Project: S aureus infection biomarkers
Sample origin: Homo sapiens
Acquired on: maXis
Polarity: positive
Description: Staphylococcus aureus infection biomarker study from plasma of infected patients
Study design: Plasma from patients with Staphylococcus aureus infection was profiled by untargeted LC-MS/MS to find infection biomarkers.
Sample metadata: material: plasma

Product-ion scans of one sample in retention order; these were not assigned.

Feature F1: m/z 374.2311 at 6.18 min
<pre>
91.054 <0.04>
112.110 <0.12>
113.109 <0.04>
128.060 <0.03>
129.069 <0.31>
131.079 <0.04>
140.107 <0.03>
143.088 <0.03>
158.117 <1.00>
159.121 <0.15>
171.115 <0.24>
172.122 <0.04>
189.128 <0.08>
</pre>

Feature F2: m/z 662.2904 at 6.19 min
<pre>
190.084 <0.05>
205.097 <0.06>
255.113 <0.13>
300.146 <0.06>
313.154 <1.00>
314.157 <0.20>
315.133 <0.08>
329.149 <0.05>
340.141 <0.04>
341.148 <0.07>
455.182 <0.09>
456.187 <0.04>
457.195 <0.12>
662.292 <0.09>
</pre>

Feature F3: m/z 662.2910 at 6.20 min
<pre>
190.088 <0.07>
205.095 <0.05>
255.112 <0.13>
283.105 <0.04>
299.139 <0.04>
300.147 <0.06>
313.154 <1.00>
314.157 <0.24>
315.134 <0.09>
329.145 <0.04>
341.149 <0.09>
455.179 <0.12>
457.197 <0.10>
662.292 <0.07>
</pre>

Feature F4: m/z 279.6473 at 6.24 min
<pre>
86.097 <0.16>
98.986 <0.11>
104.104 <0.18>
112.992 <0.10>
124.998 <0.42>
136.931 <0.18>
154.937 <0.15>
162.947 <0.14>
172.952 <0.11>
180.955 <0.09>
184.072 <1.00>
190.962 <0.47>
216.978 <0.39>
240.098 <0.31>
</pre>

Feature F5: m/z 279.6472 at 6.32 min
<pre>
104.107 <0.43>
112.992 <0.15>
124.997 <0.20>
131.001 <0.11>
136.931 <0.17>
149.011 <0.15>
154.942 <0.09>
162.945 <0.17>
172.952 <0.18>
184.073 <1.00>
190.962 <0.48>
198.970 <0.25>
216.978 <0.62>
228.979 <0.24>
</pre>

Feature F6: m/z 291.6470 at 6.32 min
<pre>
104.107 <0.44>
112.993 <0.14>
125.000 <0.23>
131.001 <0.13>
136.931 <0.17>
149.013 <0.13>
154.941 <0.19>
172.953 <0.27>
184.073 <1.00>
190.964 <0.33>
198.968 <0.21>
210.971 <0.13>
216.979 <0.79>
228.978 <0.25>
</pre>

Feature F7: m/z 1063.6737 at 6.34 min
<pre>
104.107 <0.20>
184.073 <0.42>
185.077 <0.02>
502.330 <0.05>
520.340 <1.00>
521.344 <0.26>
522.346 <0.04>
526.330 <0.04>
542.324 <0.04>
544.340 <0.95>
545.344 <0.26>
546.346 <0.05>
1063.674 <0.22>
</pre>

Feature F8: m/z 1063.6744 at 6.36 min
<pre>
104.107 <0.36>
184.073 <0.57>
483.250 <0.11>
502.332 <0.05>
520.341 <1.00>
521.343 <0.26>
522.347 <0.04>
526.333 <0.04>
542.324 <0.21>
543.324 <0.06>
544.341 <0.84>
545.345 <0.24>
546.348 <0.05>
1063.679 <0.11>
</pre>

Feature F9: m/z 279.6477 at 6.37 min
<pre>
104.107 <0.36>
112.992 <0.16>
124.999 <0.22>
136.931 <0.15>
149.009 <0.24>
154.942 <0.21>
162.947 <0.14>
172.954 <0.19>
180.955 <0.13>
184.072 <1.00>
185.077 <0.14>
190.963 <0.73>
198.969 <0.27>
216.979 <0.78>
</pre>

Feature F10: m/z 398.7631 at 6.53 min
<pre>
124.998 <0.09>
163.016 <0.25>
165.002 <0.05>
184.073 <0.17>
198.970 <0.07>
216.977 <0.13>
317.182 <0.06>
319.198 <0.30>
331.217 <0.15>
337.207 <1.00>
338.211 <0.19>
339.226 <0.19>
355.219 <0.11>
357.241 <0.06>
</pre>

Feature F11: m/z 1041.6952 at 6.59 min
<pre>
104.107 <0.28>
184.074 <0.53>
459.252 <0.03>
478.332 <0.06>
496.344 <1.00>
497.346 <0.24>
498.348 <0.05>
518.325 <0.10>
528.349 <0.03>
544.345 <0.04>
546.360 <0.94>
547.363 <0.23>
548.365 <0.04>
1041.696 <0.12>
</pre>

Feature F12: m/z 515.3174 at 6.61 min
<pre>
86.098 <0.06>
104.107 <0.35>
140.070 <0.03>
146.982 <0.17>
184.072 <0.09>
240.098 <0.03>
296.946 <0.06>
312.282 <0.02>
313.238 <0.06>
313.276 <0.24>
337.207 <0.03>
459.250 <1.00>
460.258 <0.09>
478.330 <0.05>
</pre>

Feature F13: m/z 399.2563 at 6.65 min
<pre>
98.986 <0.11>
119.086 <0.09>
125.000 <0.23>
163.015 <0.16>
184.075 <0.29>
313.210 <0.15>
319.197 <0.38>
320.198 <0.08>
323.188 <0.05>
331.213 <0.21>
337.208 <1.00>
338.210 <0.22>
339.222 <0.16>
355.211 <0.14>
</pre>

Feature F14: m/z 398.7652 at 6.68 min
<pre>
119.085 <0.06>
125.000 <0.05>
163.015 <0.20>
165.016 <0.05>
181.027 <0.07>
184.075 <0.22>
295.203 <0.05>
313.203 <0.07>
319.196 <0.13>
331.220 <0.09>
337.208 <1.00>
338.212 <0.13>
339.214 <0.07>
355.216 <0.07>
</pre>

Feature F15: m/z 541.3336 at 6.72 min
<pre>
86.096 <0.04>
104.107 <0.57>
146.983 <0.20>
184.074 <0.24>
216.981 <0.08>
240.101 <0.05>
339.223 <0.06>
339.293 <0.23>
475.217 <0.11>
485.267 <1.00>
486.275 <0.06>
504.277 <0.04>
504.350 <0.16>
505.349 <0.05>
</pre>

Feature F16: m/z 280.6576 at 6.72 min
<pre>
104.107 <0.38>
112.992 <0.16>
125.001 <0.14>
131.001 <0.11>
136.931 <0.19>
154.942 <0.11>
162.947 <0.16>
172.953 <0.17>
180.959 <0.07>
184.074 <1.00>
190.962 <0.41>
198.967 <0.15>
216.979 <0.39>
228.980 <0.24>
</pre>

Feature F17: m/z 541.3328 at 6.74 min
<pre>
86.098 <0.07>
104.108 <0.59>
146.982 <0.31>
184.074 <0.37>
216.979 <0.08>
265.254 <0.03>
339.222 <0.09>
339.291 <0.32>
357.232 <0.03>
475.218 <0.10>
485.268 <1.00>
486.268 <0.06>
504.349 <0.17>
505.348 <0.04>
</pre>

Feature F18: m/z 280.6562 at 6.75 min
<pre>
104.106 <0.54>
112.992 <0.17>
125.001 <0.27>
130.999 <0.16>
149.022 <0.21>
154.944 <0.11>
167.021 <0.24>
172.954 <0.19>
180.955 <0.30>
184.075 <1.00>
190.966 <0.60>
198.969 <0.32>
216.979 <0.57>
228.977 <0.20>
</pre>

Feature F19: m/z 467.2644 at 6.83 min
<pre>
133.103 <0.02>
184.073 <0.02>
195.066 <0.03>
196.066 <0.02>
243.076 <0.02>
292.294 <0.05>
293.305 <0.03>
338.204 <0.02>
367.196 <0.03>
393.185 <0.05>
411.195 <0.03>
412.203 <0.02>
465.250 <0.11>
467.264 <1.00>
</pre>

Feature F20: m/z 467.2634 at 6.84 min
<pre>
184.077 <0.08>
195.069 <0.05>
197.065 <0.07>
292.301 <0.08>
293.302 <0.08>
310.311 <0.12>
337.207 <0.10>
367.198 <0.18>
393.195 <0.06>
411.204 <0.06>
465.246 <0.21>
467.267 <1.00>
</pre>

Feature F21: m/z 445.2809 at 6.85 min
<pre>
121.064 <0.14>
141.053 <0.22>
149.061 <0.62>
151.076 <0.25>
167.071 <0.36>
169.050 <0.47>
193.051 <0.23>
195.066 <1.00>
196.070 <0.16>
221.047 <0.37>
223.062 <0.78>
241.073 <0.34>
319.190 <0.13>
337.210 <0.35>
</pre>

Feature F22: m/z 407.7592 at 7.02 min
<pre>
86.094 <0.10>
124.999 <0.17>
163.016 <0.12>
176.987 <0.09>
181.026 <0.10>
184.075 <1.00>
185.079 <0.06>
187.010 <0.08>
262.254 <0.24>
264.267 <0.17>
283.264 <0.06>
319.196 <0.06>
331.215 <0.07>
335.170 <0.09>
</pre>

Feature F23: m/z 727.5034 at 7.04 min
<pre>
86.094 <0.04>
89.059 <0.09>
133.087 <0.28>
147.049 <0.07>
161.118 <0.07>
177.111 <0.13>
184.074 <1.00>
185.077 <0.06>
191.128 <0.04>
221.144 <0.04>
333.190 <0.06>
337.274 <0.04>
338.276 <0.04>
542.494 <0.05>
</pre>

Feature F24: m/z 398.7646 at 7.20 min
<pre>
86.097 <0.04>
124.999 <0.09>
163.018 <0.20>
184.073 <0.17>
216.978 <0.06>
283.268 <0.05>
295.195 <0.04>
313.210 <0.06>
319.198 <0.20>
331.216 <0.17>
337.206 <1.00>
338.211 <0.27>
339.222 <0.18>
355.215 <0.13>
</pre>

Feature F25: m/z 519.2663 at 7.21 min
<pre>
104.107 <0.08>
105.110 <0.01>
124.998 <0.01>
133.088 <0.01>
163.015 <0.01>
184.073 <0.32>
258.115 <0.02>
337.206 <0.05>
433.157 <0.04>
434.156 <0.01>
459.255 <0.01>
478.329 <0.03>
517.378 <0.07>
519.266 <1.00>
</pre>

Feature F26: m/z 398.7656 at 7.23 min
<pre>
125.002 <0.14>
163.016 <0.23>
184.074 <0.15>
190.962 <0.05>
198.972 <0.05>
216.978 <0.09>
319.196 <0.41>
321.230 <0.05>
331.217 <0.22>
337.205 <1.00>
338.217 <0.18>
339.221 <0.13>
341.199 <0.10>
355.218 <0.08>
</pre>

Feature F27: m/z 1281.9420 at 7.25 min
<pre>
104.107 <0.05>
184.074 <1.00>
185.077 <0.06>
506.364 <0.02>
524.374 <0.42>
525.378 <0.11>
758.574 <0.32>
759.578 <0.15>
760.588 <0.09>
761.587 <0.03>
1281.940 <0.11>
</pre>

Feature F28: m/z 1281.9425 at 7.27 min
<pre>
104.108 <0.06>
184.074 <1.00>
185.076 <0.07>
506.362 <0.02>
524.374 <0.38>
525.376 <0.11>
758.573 <0.23>
759.574 <0.13>
760.589 <0.07>
1281.945 <0.07>
</pre>

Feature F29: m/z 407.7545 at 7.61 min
<pre>
124.997 <0.17>
163.015 <0.25>
170.995 <0.13>
174.991 <0.10>
181.025 <0.08>
184.074 <1.00>
185.012 <0.12>
189.009 <0.15>
199.028 <0.11>
203.019 <0.09>
262.253 <0.20>
264.269 <0.11>
334.167 <0.08>
335.173 <0.16>
</pre>

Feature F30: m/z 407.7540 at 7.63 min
<pre>
125.000 <0.32>
163.015 <0.24>
171.000 <0.08>
174.988 <0.14>
176.987 <0.08>
181.023 <0.08>
184.073 <1.00>
189.005 <0.32>
190.998 <0.08>
195.043 <0.08>
199.024 <0.08>
203.018 <0.09>
262.257 <0.13>
264.260 <0.08>
</pre>

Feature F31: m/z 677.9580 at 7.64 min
<pre>
89.063 <0.04>
101.062 <0.03>
131.069 <0.03>
133.085 <0.16>
143.107 <0.07>
177.111 <0.15>
184.074 <1.00>
185.077 <0.11>
186.077 <0.03>
191.120 <0.03>
205.149 <0.03>
221.139 <0.05>
239.149 <0.03>
479.338 <0.03>
</pre>

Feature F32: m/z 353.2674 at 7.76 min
<pre>
86.094 <0.06>
105.041 <0.05>
125.000 <0.25>
149.011 <0.08>
167.023 <0.07>
184.075 <1.00>
185.076 <0.07>
256.261 <0.05>
264.270 <0.59>
265.272 <0.18>
316.229 <0.06>
331.215 <0.11>
332.218 <0.09>
353.270 <0.08>
</pre>

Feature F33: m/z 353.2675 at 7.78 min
<pre>
82.063 <0.07>
98.988 <0.06>
124.998 <0.14>
184.074 <1.00>
185.070 <0.08>
223.050 <0.09>
264.270 <0.47>
265.273 <0.15>
313.207 <0.12>
314.217 <0.06>
331.216 <0.26>
332.190 <0.05>
332.221 <0.20>
353.272 <0.23>
</pre>

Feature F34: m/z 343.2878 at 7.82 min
<pre>
86.101 <0.10>
95.071 <0.05>
107.083 <0.07>
125.002 <0.23>
184.074 <1.00>
205.022 <0.05>
264.269 <0.43>
265.274 <0.19>
</pre>

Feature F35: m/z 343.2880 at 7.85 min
<pre>
86.097 <0.04>
98.986 <0.06>
125.000 <0.24>
184.073 <1.00>
185.075 <0.11>
264.270 <0.45>
265.271 <0.08>
</pre>

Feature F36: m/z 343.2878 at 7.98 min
<pre>
82.065 <0.03>
86.096 <0.06>
98.985 <0.05>
104.107 <0.03>
125.000 <0.23>
166.062 <0.03>
184.075 <1.00>
185.078 <0.05>
264.271 <0.44>
265.273 <0.11>
</pre>

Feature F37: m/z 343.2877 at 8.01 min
<pre>
82.066 <0.04>
96.080 <0.02>
98.985 <0.06>
124.999 <0.22>
184.074 <1.00>
185.077 <0.07>
235.002 <0.02>
256.264 <0.04>
264.231 <0.03>
264.270 <0.61>
265.271 <0.07>
266.279 <0.03>
</pre>

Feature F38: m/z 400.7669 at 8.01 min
<pre>
86.096 <0.08>
125.000 <0.08>
163.017 <0.08>
184.073 <1.00>
185.076 <0.07>
216.979 <0.05>
264.268 <0.08>
272.991 <0.05>
273.020 <0.04>
273.999 <0.05>
319.195 <0.06>
337.205 <0.16>
339.222 <0.12>
357.234 <0.05>
</pre>

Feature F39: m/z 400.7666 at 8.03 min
<pre>
86.098 <0.11>
104.108 <0.04>
125.001 <0.20>
165.022 <0.05>
184.074 <1.00>
185.086 <0.05>
193.060 <0.04>
236.056 <0.06>
258.003 <0.09>
264.271 <0.10>
273.997 <0.05>
319.195 <0.06>
337.207 <0.19>
357.227 <0.06>
</pre>

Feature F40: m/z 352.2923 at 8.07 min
<pre>
125.000 <0.17>
184.074 <1.00>
185.079 <0.07>
186.081 <0.03>
236.241 <0.04>
256.263 <0.02>
264.270 <0.54>
265.273 <0.14>
266.280 <0.02>
</pre>

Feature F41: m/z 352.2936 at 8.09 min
<pre>
86.096 <0.03>
98.985 <0.03>
125.000 <0.14>
184.074 <1.00>
185.076 <0.04>
236.237 <0.03>
256.264 <0.03>
264.270 <0.52>
265.273 <0.11>
</pre>

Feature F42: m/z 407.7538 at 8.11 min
<pre>
86.098 <0.12>
124.999 <0.39>
157.014 <0.14>
161.008 <0.10>
163.017 <0.40>
184.073 <1.00>
185.011 <0.15>
189.005 <0.33>
191.000 <0.13>
219.036 <0.11>
262.255 <0.17>
264.267 <0.11>
335.172 <0.14>
354.203 <0.13>
</pre>

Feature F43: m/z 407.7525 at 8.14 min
<pre>
86.097 <0.09>
125.000 <0.16>
140.982 <0.13>
143.004 <0.12>
163.016 <0.30>
174.992 <0.12>
181.054 <0.10>
184.074 <1.00>
185.010 <0.12>
189.006 <0.19>
190.999 <0.09>
199.028 <0.15>
262.251 <0.17>
264.266 <0.11>
</pre>

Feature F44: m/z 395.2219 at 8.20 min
<pre>
116.972 <0.25>
145.014 <0.28>
148.960 <0.18>
157.015 <0.19>
159.007 <0.16>
170.995 <0.20>
173.009 <0.32>
174.989 <1.00>
175.018 <0.19>
177.003 <0.25>
185.012 <0.34>
189.005 <0.69>
191.006 <0.14>
199.024 <0.16>
</pre>

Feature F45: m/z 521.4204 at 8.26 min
<pre>
101.059 <0.14>
104.108 <0.10>
111.045 <0.08>
117.050 <0.08>
119.084 <0.10>
163.147 <0.07>
175.148 <0.09>
177.168 <0.07>
184.073 <1.00>
221.150 <0.07>
223.169 <0.07>
258.040 <0.10>
267.217 <0.06>
503.413 <0.07>
</pre>

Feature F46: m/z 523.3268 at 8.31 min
<pre>
123.121 <0.01>
135.118 <0.01>
163.149 <0.01>
184.021 <0.01>
184.074 <0.16>
185.079 <0.02>
224.048 <0.01>
264.280 <0.01>
465.251 <0.02>
466.255 <0.01>
467.265 <0.06>
468.270 <0.02>
521.310 <0.06>
523.326 <1.00>
</pre>

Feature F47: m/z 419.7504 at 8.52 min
<pre>
86.097 <0.21>
125.000 <0.30>
140.984 <0.24>
155.000 <0.34>
157.019 <0.22>
163.016 <0.70>
167.000 <0.21>
174.991 <0.19>
181.018 <0.24>
182.997 <0.17>
184.073 <1.00>
189.009 <0.27>
211.029 <0.18>
223.028 <0.20>
</pre>

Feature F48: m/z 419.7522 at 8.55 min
<pre>
86.095 <0.11>
125.001 <0.38>
140.984 <0.20>
157.018 <0.12>
163.015 <0.61>
167.001 <0.12>
169.016 <0.16>
174.991 <0.11>
181.019 <0.19>
184.074 <1.00>
189.006 <0.22>
201.006 <0.11>
223.029 <0.13>
358.168 <0.11>
</pre>

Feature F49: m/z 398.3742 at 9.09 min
<pre>
97.100 <0.39>
107.085 <0.26>
109.102 <0.26>
111.117 <0.30>
114.091 <0.42>
121.100 <0.22>
128.106 <0.25>
135.115 <0.61>
149.133 <0.41>
177.166 <0.22>
303.305 <0.43>
321.316 <0.42>
338.342 <1.00>
339.347 <0.24>
</pre>

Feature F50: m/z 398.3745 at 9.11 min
<pre>
95.086 <0.33>
97.103 <0.39>
100.076 <0.28>
109.101 <0.39>
114.090 <0.47>
121.101 <0.34>
135.117 <0.71>
139.111 <0.26>
142.125 <0.29>
149.133 <0.48>
163.149 <0.33>
303.301 <0.51>
321.316 <0.40>
338.342 <1.00>
</pre>

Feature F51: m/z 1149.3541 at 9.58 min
<pre>
146.982 <0.07>
184.073 <1.00>
185.076 <0.07>
189.095 <0.04>
597.489 <0.05>
598.486 <0.04>
721.485 <0.10>
756.549 <0.03>
758.565 <0.15>
759.578 <0.09>
760.577 <0.07>
780.554 <0.27>
781.553 <0.13>
782.571 <0.09>
</pre>

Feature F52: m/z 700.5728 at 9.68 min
<pre>
184.073 <0.52>
185.075 <0.02>
252.269 <0.13>
264.268 <1.00>
265.272 <0.20>
266.282 <0.03>
282.280 <0.15>
283.285 <0.04>
502.498 <0.03>
503.499 <0.03>
520.507 <0.05>
521.526 <0.03>
682.558 <0.03>
</pre>

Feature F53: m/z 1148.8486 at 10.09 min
<pre>
146.982 <0.07>
184.073 <1.00>
185.078 <0.06>
597.494 <0.08>
598.472 <0.04>
721.473 <0.10>
723.499 <0.05>
758.576 <0.16>
759.570 <0.10>
760.588 <0.08>
780.549 <0.32>
781.551 <0.13>
782.556 <0.08>
782.584 <0.07>
</pre>

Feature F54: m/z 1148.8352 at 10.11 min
<pre>
146.984 <0.11>
184.074 <1.00>
185.074 <0.04>
575.505 <0.07>
597.481 <0.05>
721.494 <0.09>
722.481 <0.05>
723.500 <0.06>
758.576 <0.16>
759.569 <0.09>
760.576 <0.06>
780.554 <0.37>
781.547 <0.15>
782.565 <0.07>
</pre>

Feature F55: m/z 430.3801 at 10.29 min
<pre>
149.098 <0.06>
151.073 <0.05>
163.112 <0.06>
164.084 <0.14>
165.091 <1.00>
166.091 <0.11>
175.113 <0.04>
177.086 <0.09>
179.109 <0.04>
190.100 <0.06>
191.108 <0.07>
191.142 <0.04>
205.122 <0.12>
430.380 <0.05>
</pre>

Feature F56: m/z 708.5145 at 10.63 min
<pre>
184.073 <0.09>
439.209 <0.28>
495.187 <0.05>
495.266 <0.98>
496.275 <0.27>
551.329 <1.00>
552.289 <0.05>
552.331 <0.30>
553.331 <0.14>
607.391 <0.79>
608.401 <0.42>
609.400 <0.11>
663.452 <0.58>
664.457 <0.31>
</pre>

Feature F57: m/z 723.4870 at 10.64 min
<pre>
439.207 <0.14>
495.268 <0.47>
496.273 <0.16>
551.330 <0.53>
552.329 <0.17>
553.335 <0.06>
607.392 <0.33>
608.394 <0.18>
663.454 <0.17>
664.457 <0.11>
665.459 <0.04>
685.293 <0.03>
685.436 <1.00>
686.439 <0.23>
</pre>

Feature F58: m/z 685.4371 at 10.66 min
<pre>
553.332 <0.01>
685.438 <1.00>
</pre>

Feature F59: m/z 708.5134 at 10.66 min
<pre>
184.073 <0.05>
439.198 <0.17>
495.263 <0.89>
496.272 <0.29>
497.284 <0.05>
551.330 <1.00>
552.336 <0.35>
553.337 <0.07>
607.323 <0.06>
607.392 <0.81>
608.397 <0.27>
663.454 <0.38>
664.458 <0.21>
665.467 <0.06>
</pre>

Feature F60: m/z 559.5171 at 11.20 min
<pre>
165.117 <0.02>
559.515 <1.00>
</pre>
